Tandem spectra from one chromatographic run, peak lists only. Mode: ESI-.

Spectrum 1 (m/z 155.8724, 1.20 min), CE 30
57.974 100
77.945 3
92.049 4
155.875 97

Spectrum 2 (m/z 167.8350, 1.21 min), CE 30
132.866 100
167.835 18

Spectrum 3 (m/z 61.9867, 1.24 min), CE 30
61.987 100

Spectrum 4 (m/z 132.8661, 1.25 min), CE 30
94.009 1
115.001 2
132.866 100

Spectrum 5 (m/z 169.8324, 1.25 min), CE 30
132.866 29
134.864 100
169.833 30

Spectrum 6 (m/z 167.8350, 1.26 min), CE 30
132.866 100
167.835 22

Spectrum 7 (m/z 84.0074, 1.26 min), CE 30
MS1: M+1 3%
64.004 100

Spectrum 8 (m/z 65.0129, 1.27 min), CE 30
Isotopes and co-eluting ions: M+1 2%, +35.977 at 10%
64.005 2
65.013 100

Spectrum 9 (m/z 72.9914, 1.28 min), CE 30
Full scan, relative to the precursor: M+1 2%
50.282 2
67.980 3
72.991 100

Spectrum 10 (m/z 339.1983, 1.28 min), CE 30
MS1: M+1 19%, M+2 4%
183.010 5
339.198 100

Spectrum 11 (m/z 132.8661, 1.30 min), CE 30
71.012 2
115.002 5
132.866 100

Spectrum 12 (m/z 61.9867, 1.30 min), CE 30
61.987 100

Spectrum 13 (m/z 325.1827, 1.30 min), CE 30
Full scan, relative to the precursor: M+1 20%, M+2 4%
183.010 5
325.183 100

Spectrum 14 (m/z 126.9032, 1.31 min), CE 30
126.881 1
126.903 100
126.927 1
126.930 1

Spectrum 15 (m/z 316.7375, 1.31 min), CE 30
79.182 1
126.903 6
199.042 1
316.737 100

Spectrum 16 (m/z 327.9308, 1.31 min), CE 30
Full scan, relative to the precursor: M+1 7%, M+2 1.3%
126.903 100

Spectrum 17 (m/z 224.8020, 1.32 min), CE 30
97.930 100
126.904 13
201.117 17
224.803 21

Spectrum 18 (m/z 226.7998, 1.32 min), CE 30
99.924 100

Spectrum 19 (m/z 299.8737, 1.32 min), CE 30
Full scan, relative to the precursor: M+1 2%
126.903 100
254.816 6

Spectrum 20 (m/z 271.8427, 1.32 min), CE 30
126.903 100
254.816 10
271.843 10

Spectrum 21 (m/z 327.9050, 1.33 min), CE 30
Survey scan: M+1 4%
126.903 100

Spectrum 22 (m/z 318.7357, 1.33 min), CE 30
126.903 6
318.736 100

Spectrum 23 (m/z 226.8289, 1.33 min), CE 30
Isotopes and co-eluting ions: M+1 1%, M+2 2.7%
99.924 34
226.829 100

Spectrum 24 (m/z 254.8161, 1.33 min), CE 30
126.903 100
175.023 5
254.816 15

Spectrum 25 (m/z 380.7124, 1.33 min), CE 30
126.903 100
380.712 16

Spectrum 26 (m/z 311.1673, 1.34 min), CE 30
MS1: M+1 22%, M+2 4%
183.010 7
311.167 100

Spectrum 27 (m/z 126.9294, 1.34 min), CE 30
126.875 1
126.903 100
126.926 1

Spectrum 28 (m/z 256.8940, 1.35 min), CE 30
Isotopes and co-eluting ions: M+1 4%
126.903 100
175.023 13

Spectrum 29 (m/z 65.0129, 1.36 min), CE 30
61.677 1
65.013 100

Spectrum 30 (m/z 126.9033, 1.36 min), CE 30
126.881 1
126.903 100

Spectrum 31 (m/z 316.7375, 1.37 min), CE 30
126.903 3
237.076 4
316.737 100

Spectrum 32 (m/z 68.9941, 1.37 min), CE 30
68.994 100

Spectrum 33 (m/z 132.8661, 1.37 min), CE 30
50.057 1
71.012 2
74.033 1
115.002 4
132.866 100

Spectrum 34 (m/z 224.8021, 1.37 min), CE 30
68.994 5
112.984 15
126.903 16
203.909 1
224.802 100

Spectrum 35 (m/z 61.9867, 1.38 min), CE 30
61.987 100

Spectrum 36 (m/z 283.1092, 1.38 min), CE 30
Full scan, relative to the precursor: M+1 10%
183.010 2
283.108 100

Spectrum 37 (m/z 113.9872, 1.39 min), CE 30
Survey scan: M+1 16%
51.906 41
68.994 70
69.998 100
76.792 44
105.795 47
110.181 52

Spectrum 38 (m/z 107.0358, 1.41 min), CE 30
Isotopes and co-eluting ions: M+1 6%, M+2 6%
72.291 15
72.926 16
107.036 100

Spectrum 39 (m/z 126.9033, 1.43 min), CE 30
126.903 100
126.927 1

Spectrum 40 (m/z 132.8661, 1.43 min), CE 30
71.012 2
115.002 2
132.866 100

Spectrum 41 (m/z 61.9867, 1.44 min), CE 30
61.987 100

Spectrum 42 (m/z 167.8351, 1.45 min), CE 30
132.866 100
167.835 20

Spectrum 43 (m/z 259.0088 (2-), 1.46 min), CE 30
79.956 100
80.963 5
123.007 19
124.015 8
137.023 8
211.518 18
216.980 21
219.030 65
219.531 10
230.995 9
259.009 71
358.105 5
438.060 7

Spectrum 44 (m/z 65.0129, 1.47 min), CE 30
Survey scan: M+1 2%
56.745 1
65.013 100

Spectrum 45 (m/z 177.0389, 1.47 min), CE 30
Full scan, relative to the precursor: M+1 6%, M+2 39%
51.904 95
91.378 100
136.984 99

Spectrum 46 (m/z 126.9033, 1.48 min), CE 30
57.970 2
70.794 2
100.400 1
126.903 100

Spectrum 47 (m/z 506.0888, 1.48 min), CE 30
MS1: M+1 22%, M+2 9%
150.054 22
230.012 100

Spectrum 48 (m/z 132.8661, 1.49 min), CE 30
60.878 1
64.283 1
66.772 1
113.809 1
132.866 100

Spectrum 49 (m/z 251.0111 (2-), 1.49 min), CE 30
79.956 100
80.964 4
163.542 3
203.521 24
211.033 74
211.534 10
251.011 65
342.109 12
421.058 6
422.066 16

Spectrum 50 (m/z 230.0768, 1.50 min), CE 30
79.956 4
150.054 100

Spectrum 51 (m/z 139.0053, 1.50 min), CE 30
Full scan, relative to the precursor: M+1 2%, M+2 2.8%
96.958 100
139.006 27

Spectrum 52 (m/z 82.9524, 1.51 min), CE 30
66.958 8
82.952 100

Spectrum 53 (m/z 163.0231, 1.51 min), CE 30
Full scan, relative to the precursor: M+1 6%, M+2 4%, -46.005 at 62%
110.059 53
118.923 100
142.923 75
143.015 70

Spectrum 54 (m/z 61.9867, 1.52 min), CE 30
61.987 100

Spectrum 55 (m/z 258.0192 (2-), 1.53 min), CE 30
63.901 6
79.955 26
166.480 8
172.752 7
194.969 7
210.529 14
218.041 12
219.129 8
219.844 39
221.841 100
225.118 7
258.018 27
369.443 8
449.690 8

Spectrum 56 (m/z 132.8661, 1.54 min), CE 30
71.012 1
115.002 2
132.866 100

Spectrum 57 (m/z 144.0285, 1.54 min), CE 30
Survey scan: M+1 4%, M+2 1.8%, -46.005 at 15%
53.397 19
55.888 16
84.008 100
118.867 17
119.660 19

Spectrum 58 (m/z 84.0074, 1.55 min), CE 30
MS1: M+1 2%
57.042 44
84.007 100

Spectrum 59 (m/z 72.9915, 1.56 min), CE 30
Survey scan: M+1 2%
56.784 51
62.214 48
72.991 100

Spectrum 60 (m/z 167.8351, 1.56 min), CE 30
132.866 100
167.835 17

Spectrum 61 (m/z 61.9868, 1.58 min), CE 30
61.987 100

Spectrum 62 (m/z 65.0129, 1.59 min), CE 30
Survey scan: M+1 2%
64.005 2
64.944 2
65.013 100

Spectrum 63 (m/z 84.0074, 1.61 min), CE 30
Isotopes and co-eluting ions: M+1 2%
51.502 90
59.123 84
65.303 88
68.381 100
74.913 94
76.031 88

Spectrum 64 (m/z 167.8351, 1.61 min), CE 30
132.866 100
167.835 20

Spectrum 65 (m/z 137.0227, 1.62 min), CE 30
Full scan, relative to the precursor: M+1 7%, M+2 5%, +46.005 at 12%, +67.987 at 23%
118.885 3
137.023 100

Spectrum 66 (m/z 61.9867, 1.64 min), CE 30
61.987 100

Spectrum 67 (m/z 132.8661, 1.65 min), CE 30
115.002 3
119.222 1
132.866 100

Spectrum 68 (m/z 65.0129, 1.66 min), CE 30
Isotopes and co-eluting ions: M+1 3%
64.005 2
65.013 100

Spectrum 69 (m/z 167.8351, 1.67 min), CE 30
132.866 100
167.835 20

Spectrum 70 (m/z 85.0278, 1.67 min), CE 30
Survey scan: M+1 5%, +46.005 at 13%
68.888 41
68.955 100
85.028 79

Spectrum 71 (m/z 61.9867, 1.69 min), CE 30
61.987 100

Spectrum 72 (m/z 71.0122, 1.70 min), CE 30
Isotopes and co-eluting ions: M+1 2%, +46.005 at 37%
53.002 5
71.012 100

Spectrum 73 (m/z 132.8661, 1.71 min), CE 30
71.012 2
115.002 3
115.991 2
132.866 100

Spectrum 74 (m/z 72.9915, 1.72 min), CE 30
72.992 100

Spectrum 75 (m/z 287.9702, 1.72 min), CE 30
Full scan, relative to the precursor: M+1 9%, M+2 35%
150.055 44
230.012 100

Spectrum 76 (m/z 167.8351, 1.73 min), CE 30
132.866 100
167.835 20

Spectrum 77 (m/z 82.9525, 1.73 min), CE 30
66.958 10
82.952 100

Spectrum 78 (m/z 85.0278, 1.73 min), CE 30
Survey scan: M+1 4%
68.955 89
85.028 100

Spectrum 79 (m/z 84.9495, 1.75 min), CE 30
68.955 7
84.950 100

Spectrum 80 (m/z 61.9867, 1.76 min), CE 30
61.987 100

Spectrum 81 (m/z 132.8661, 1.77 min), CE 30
51.922 1
71.012 3
72.991 7
115.002 3
132.866 100

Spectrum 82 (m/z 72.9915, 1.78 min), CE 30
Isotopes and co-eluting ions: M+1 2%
54.615 19
72.992 100

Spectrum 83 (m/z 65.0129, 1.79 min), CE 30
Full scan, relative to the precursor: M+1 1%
64.005 1
64.944 1
65.013 100

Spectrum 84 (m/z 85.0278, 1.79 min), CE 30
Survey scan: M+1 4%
84.950 100
85.003 7
85.028 21

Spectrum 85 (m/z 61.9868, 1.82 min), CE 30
61.987 100

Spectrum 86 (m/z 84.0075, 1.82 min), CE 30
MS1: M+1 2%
60.068 100
61.057 81
65.466 88

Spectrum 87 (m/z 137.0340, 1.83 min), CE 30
93.044 100
137.034 17

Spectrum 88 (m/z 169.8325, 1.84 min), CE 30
132.866 32
134.864 100
169.832 26

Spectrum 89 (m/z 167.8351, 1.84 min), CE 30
132.866 100
167.835 20

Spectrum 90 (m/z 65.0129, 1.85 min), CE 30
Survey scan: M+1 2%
57.414 1
65.013 100

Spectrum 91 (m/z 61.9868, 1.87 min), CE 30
61.987 100

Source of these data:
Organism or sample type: Homo sapiens
Instrument: Thermo Q Exactive Plus Orbitrap
Method: HILIC, negative mode
Material: jejunum lumen supernatant
Time: time point 5
Run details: factor: Time point 5
Title: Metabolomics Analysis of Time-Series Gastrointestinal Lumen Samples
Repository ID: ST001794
